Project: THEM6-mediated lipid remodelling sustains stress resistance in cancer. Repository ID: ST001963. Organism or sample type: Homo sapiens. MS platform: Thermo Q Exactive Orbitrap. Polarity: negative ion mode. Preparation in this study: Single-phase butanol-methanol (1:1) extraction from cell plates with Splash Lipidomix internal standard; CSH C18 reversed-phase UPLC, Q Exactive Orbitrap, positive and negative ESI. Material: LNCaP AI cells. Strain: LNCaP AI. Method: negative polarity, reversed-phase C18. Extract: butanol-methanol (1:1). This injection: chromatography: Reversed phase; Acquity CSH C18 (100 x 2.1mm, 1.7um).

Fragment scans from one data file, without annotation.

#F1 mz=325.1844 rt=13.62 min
strong (>30%): 325.1847
weak (<5%): 72.0311 89.9636 150.1968 155.9197 183.0123

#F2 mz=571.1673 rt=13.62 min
strong (>30%): 473.1897
medium (5-30%): 318.8751 436.7951 473.2612 491.2024
weak (<5%): 86.8847 96.9700 155.1441 164.8807 212.9240 216.9299 418.7823 473.2794

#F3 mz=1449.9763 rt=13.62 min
strong (>30%): 281.2492 1449.9755
medium (5-30%): 117.1308 253.2171 340.7173 408.7705 743.4250 918.1874

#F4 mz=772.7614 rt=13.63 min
strong (>30%): 442.8074 460.8174 478.8284
medium (5-30%): 96.9696 105.8703 424.7933 456.9987 467.7305 697.6470

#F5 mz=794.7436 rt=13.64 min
strong (>30%): 73.0164 96.9695 120.1385 335.8043 378.4348 526.7449 544.7582 600.3286 604.2245

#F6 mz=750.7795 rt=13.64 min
strong (>30%): 194.9470 420.8255 438.8380 456.8464
medium (5-30%): 87.1187 88.0831 96.9695 176.9361 222.0292 270.8282 318.8763 336.8886 494.3732

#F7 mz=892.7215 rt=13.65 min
strong (>30%): 397.2057 580.7701 598.7842 887.7509
medium (5-30%): 64.9322 170.9222 648.8351

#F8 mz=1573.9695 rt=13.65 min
strong (>30%): 1475.9910
medium (5-30%): 279.2334 281.2484 857.4859
weak (<5%): 117.5154 136.6966 138.7462 152.9966 204.7510 215.0441 229.4981 278.1708 417.2404 541.5417 844.7448 855.4742 943.7095

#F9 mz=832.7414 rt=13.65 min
strong (>30%): 539.6331 621.9197 750.3421

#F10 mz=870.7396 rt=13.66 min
strong (>30%): 194.9468 442.8055 478.8309 529.3638 576.8058
medium (5-30%): 96.0596 96.9695 98.8556 268.9331 329.0195 460.7387 541.2803 855.2094

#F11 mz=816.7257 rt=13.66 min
strong (>30%): 86.0971 107.8677 175.0894 218.8090

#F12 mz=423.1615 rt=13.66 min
strong (>30%): 325.1846
medium (5-30%): 325.1492 325.9648
weak (<5%): 68.9377

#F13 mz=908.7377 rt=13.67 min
strong (>30%): 408.2812 413.4980 478.5761 578.7359 614.7552 663.0392 712.7380 838.7098

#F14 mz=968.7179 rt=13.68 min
strong (>30%): 74.0871 176.9361 460.8163 466.1509 541.4493 554.7164 576.8075 594.7277 746.3448

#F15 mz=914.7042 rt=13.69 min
strong (>30%): 87.8843 93.9912 96.9695 163.1867 326.7784 558.9075 814.3992

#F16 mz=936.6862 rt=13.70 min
strong (>30%): 65.9126 70.9724 80.0316 109.0907 158.1563 470.5142 541.9159 686.6933

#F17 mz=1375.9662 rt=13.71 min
strong (>30%): 255.2333 281.2484 1375.9659
medium (5-30%): 152.9955 176.9350 212.2137 352.9861 478.2551 662.2095 974.1102

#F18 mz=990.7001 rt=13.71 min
strong (>30%): 74.9233 102.9941 107.9599 133.8535 134.9296 166.0206 345.0552 346.3678 384.1791 385.1198 544.7626 598.7917 945.6505

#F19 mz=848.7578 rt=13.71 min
strong (>30%): 96.9696 194.9473 438.8364 456.8479
medium (5-30%): 59.0244 72.9588 86.9714 111.0900 133.0738 221.8582 348.2085 496.8620 573.5988

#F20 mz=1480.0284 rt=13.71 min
strong (>30%): 152.9960 281.2489 1480.0248
medium (5-30%): 256.2065 279.2328 305.2474 417.2412 489.4830 531.9741 548.4893 699.4984 723.4978 861.6443 1415.3300

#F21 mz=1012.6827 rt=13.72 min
strong (>30%): 71.0591 75.0020 89.9724 96.9697 373.1127 566.7359

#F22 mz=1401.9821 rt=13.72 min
strong (>30%): 152.9959 253.2175 255.2333 281.2491 671.4680 673.4837 1401.9794
medium (5-30%): 346.7137 391.2265 417.2408 535.4152 548.8738 565.2505 583.7150 976.4943 1055.2495 1188.0890 1382.4583

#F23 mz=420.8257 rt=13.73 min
strong (>30%): 80.9648 91.3248
medium (5-30%): 52.8962 54.0645 56.8381 94.8232 140.2523 166.2379

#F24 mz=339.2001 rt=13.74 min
strong (>30%): 339.2002
weak (<5%): 96.9696 103.9529 103.9980 149.8868 302.8723 333.7966

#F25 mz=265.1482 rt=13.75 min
strong (>30%): 96.9602 265.1481
weak (<5%): 73.0367 146.0267

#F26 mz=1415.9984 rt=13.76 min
strong (>30%): 152.9960 255.2330 267.2329 281.2483 1415.9937
medium (5-30%): 389.0368 389.2072 391.2232 417.2415 673.4850

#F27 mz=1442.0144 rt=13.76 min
strong (>30%): 152.9961 281.2489 1442.0101
medium (5-30%): 194.9464 267.2326 267.3324 417.2428 530.8939 534.1460 554.9383 685.4866 739.0825

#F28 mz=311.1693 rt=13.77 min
strong (>30%): 311.1690
weak (<5%): 98.8904 183.0121 202.0842

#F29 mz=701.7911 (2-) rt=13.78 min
strong (>30%): 96.9694 176.9361 194.9464 718.7471
medium (5-30%): 106.2251 131.6179 181.2522 216.9278 218.9970 277.3403 293.5978 602.7625 620.7686 664.7114 682.7293

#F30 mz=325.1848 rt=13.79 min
strong (>30%): 325.1847
weak (<5%): 72.9442 107.9287 183.0126 189.8565 300.3513

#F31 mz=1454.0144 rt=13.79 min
strong (>30%): 152.9959 281.2494
medium (5-30%): 141.0351 253.2187 279.2319 306.9651 417.2397 495.7472 699.5067 1454.0149

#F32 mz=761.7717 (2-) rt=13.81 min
strong (>30%): 176.9363 194.9469 838.7061
medium (5-30%): 141.5237 147.9777 150.1794 480.9086 490.8231 686.6902 722.7211 740.7242

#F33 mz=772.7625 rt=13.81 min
strong (>30%): 96.9695 176.9360 194.9465 424.7957 442.8068 460.8173 478.8294
medium (5-30%): 86.9730 168.9138 260.1381 318.8773 332.2176 356.8462 486.3986 522.7721 558.7974 576.8035 730.8719

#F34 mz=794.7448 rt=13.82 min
strong (>30%): 96.9696 464.7880 526.7465 544.7549 562.7710 580.7772
medium (5-30%): 60.0327 78.9586 229.2270 248.7380 269.7635 314.1552 337.3503 442.8089

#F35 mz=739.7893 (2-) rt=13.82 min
strong (>30%): 176.9358 194.9468 598.7861 696.7618
medium (5-30%): 212.8445 216.5833 281.2501 313.4231 314.9040 540.9213 620.4667 643.3188

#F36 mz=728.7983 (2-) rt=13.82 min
strong (>30%): 194.9465 336.8879 434.8641
medium (5-30%): 152.8996 161.0719 165.3272 167.8711 208.0066 232.8826 233.8603 318.8768 576.8095 629.8542 771.0576 812.4528 1302.9004

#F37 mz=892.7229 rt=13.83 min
strong (>30%): 96.9696 526.7435 544.7570 580.7767 598.7856
medium (5-30%): 216.9271 315.7251 336.7057 618.9463

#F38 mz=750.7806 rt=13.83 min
strong (>30%): 194.9464 420.8253 438.8340 456.8455
medium (5-30%): 78.9589 96.9697 158.0155 176.9359 198.9194 216.9287 247.0090 318.8772 336.8882 340.8584 402.8155 481.1708
weak (<5%): 76.9402

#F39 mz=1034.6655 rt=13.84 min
strong (>30%): 96.9695 195.1920 245.2041 444.9912 451.4425 668.6989 735.4013 1017.4410

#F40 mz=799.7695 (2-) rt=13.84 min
strong (>30%): 194.9461 718.7485 816.7291
medium (5-30%): 123.5682 148.4553 176.9359 189.1421 224.4442 682.4666 700.7390

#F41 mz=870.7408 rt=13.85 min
strong (>30%): 96.9696 194.9471 442.8071 460.8175 478.8299 576.8030
medium (5-30%): 68.0225 76.0045 96.1148 122.1402 383.2906 846.9000

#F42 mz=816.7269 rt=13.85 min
strong (>30%): 58.9634 96.9697 131.0338 196.9437 391.2964 426.2439 548.7300 566.7347 587.8549

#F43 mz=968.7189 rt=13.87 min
strong (>30%): 96.9696 176.9363 576.8063
medium (5-30%): 86.9213 125.0240 460.8205 613.2007 664.8887

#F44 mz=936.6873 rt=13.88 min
strong (>30%): 69.0356 198.9190 289.2521 411.1798 491.3487 515.8042 540.2535

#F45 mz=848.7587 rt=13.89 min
strong (>30%): 456.8460
medium (5-30%): 87.8810 96.9698 176.9360 187.8795 194.9472 211.0887 216.9277 242.9256 280.9950 319.2221 425.2861 438.8358 536.0505 536.3695 691.5045

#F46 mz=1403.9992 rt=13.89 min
strong (>30%): 152.9959 255.2331 281.2488 673.4839 1403.9987
medium (5-30%): 391.2259 409.2365 417.2420
weak (<5%): 96.9696 435.2518 729.5070 809.4803

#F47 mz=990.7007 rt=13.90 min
strong (>30%): 71.0298 95.0603 96.9694 136.9453 172.8263 205.7590 290.8747 544.7628 598.7887 664.1362 869.5517

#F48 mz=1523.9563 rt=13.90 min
strong (>30%): 255.2338 1425.9790
medium (5-30%): 281.2486 391.2265 831.4562
weak (<5%): 152.9951 173.4789 177.9178 417.2378 485.6479 636.9033 1292.0350 1425.6464 1426.9702

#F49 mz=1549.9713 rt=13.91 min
strong (>30%): 1451.9967
medium (5-30%): 255.2330 281.2481 391.2273 831.4587 857.4787
weak (<5%): 152.9955 204.7306 313.2490 324.4386 404.9164 417.2400 540.3886 1451.6409

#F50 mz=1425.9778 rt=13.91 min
strong (>30%): 255.2328 281.2485 831.4547 1425.9749
medium (5-30%): 152.9961 391.2230 744.9228 819.4775 877.9058 1323.1569
weak (<5%): 122.9565

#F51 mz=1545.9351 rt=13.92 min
strong (>30%): 255.2327 831.4544 1425.9768
medium (5-30%): 181.0899 210.2013 281.2480 419.3231 478.8268

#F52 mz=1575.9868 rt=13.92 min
strong (>30%): 1479.0104
medium (5-30%): 281.2479 417.2420 857.4685 858.4758
weak (<5%): 142.6931 152.9956 190.9783 282.2515 316.2596 374.4323 542.7548 613.4610 657.0067

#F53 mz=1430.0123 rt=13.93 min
strong (>30%): 152.9960 255.2332 281.2489 1430.0133
medium (5-30%): 391.2260 409.2366 417.2417 435.2523 673.4837 699.4993
weak (<5%): 755.5211 835.4964

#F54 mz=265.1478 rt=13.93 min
strong (>30%): 265.1482
medium (5-30%): 96.9601
weak (<5%): 59.9075 85.8667 110.9385 111.0231 146.9085 154.9555

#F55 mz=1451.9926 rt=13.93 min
strong (>30%): 281.2491 1451.9945
medium (5-30%): 122.0842 152.9955 255.2344 391.2244 468.2292 831.4597 857.4659
weak (<5%): 158.0906

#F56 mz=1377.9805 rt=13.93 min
strong (>30%): 255.2330 391.2253 1377.9886
medium (5-30%): 103.0295 152.9959 206.7861 208.1720 281.2487 555.7312 673.4854

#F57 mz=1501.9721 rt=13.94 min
strong (>30%): 255.2325 281.2480 673.4841 1403.9977
medium (5-30%): 152.9961 156.8647 326.8007 338.5620 373.1747 378.2445 391.2243 455.6408 505.9486 1372.0035

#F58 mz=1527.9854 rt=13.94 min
strong (>30%): 255.2330 281.2498 1430.0021
medium (5-30%): 106.3425 109.0024 116.6767 152.9959 166.6494 291.9874 329.3094 633.8127 1496.9952

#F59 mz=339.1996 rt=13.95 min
strong (>30%): 339.2004
weak (<5%): 64.9337 66.0699 78.9585 87.8937 96.9688

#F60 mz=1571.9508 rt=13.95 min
strong (>30%): 281.2491 1451.9944
medium (5-30%): 203.8647 255.2328 285.7790 391.2273 430.0012 498.0942 589.8395 638.3875 657.2150 684.6230 796.8549 822.5941 857.4702 1553.9254

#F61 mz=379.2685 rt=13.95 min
strong (>30%): 50.9436 85.9013 170.8461 234.8703 321.2205 358.0274

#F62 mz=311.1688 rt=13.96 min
strong (>30%): 311.1692
weak (<5%): 86.9200 138.9747 149.0986 183.0125 216.0097 238.9558

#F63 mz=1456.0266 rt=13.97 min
strong (>30%): 281.2488 1456.0295
medium (5-30%): 152.9959 417.2416 435.2520 699.4991
weak (<5%): 755.5250 835.4965

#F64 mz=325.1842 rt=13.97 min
strong (>30%): 325.1849
weak (<5%): 77.9463 183.0121 188.0903 229.2008 300.1335 321.3242

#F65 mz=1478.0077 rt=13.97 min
strong (>30%): 281.2486 1478.0044
medium (5-30%): 119.8538 152.9964 417.2395 487.6895 857.4767

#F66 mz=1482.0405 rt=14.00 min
strong (>30%): 152.9959 281.2489 1482.0460
medium (5-30%): 134.8790 307.2646 309.2784 417.2414 428.7171 435.2502 509.9061 539.1868 697.4854 699.4998 725.5093 1002.3926 1236.1919

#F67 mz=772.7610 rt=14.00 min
strong (>30%): 96.9695 424.7963 442.8095 460.8185 478.8291
medium (5-30%): 59.8922 176.9365 194.9463 218.2756 357.3160 533.4133 576.8063 616.8209

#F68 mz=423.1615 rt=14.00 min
strong (>30%): 325.1850
medium (5-30%): 325.9664
weak (<5%): 50.9773 114.0402 326.1841 342.8469

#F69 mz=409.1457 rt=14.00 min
strong (>30%): 311.1691
weak (<5%): 55.0056 87.8793 265.1567 312.1700 366.9413 373.4557

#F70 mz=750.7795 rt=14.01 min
strong (>30%): 96.9696 194.9468 420.8260 438.8361 456.8467
medium (5-30%): 117.1046 136.8337 176.9357 216.9284 318.8801 336.8857 497.3549

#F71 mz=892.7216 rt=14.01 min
strong (>30%): 68.9928 96.1284 96.9696 122.8367 194.9478 270.8620 388.4171 395.2314 415.7322 425.7933 470.0879 514.9062 527.6971 544.7581 575.7313 582.0630 598.7888 615.8151

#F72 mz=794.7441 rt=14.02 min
strong (>30%): 96.9695 464.7899 526.7471 544.7617 562.7692 580.7759 791.5704
medium (5-30%): 73.0218 111.0355 136.0797 194.9479 391.2757

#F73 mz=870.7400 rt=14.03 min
strong (>30%): 442.8083 460.8158 478.8316 537.9300 576.8073
medium (5-30%): 66.8847 96.9699 102.0888 176.9364 194.9461 244.9486 279.9693 351.7088 499.0372 558.7971 737.8828

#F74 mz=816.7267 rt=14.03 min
strong (>30%): 69.0685 96.9694 190.9287 282.0250 634.0240 754.8749
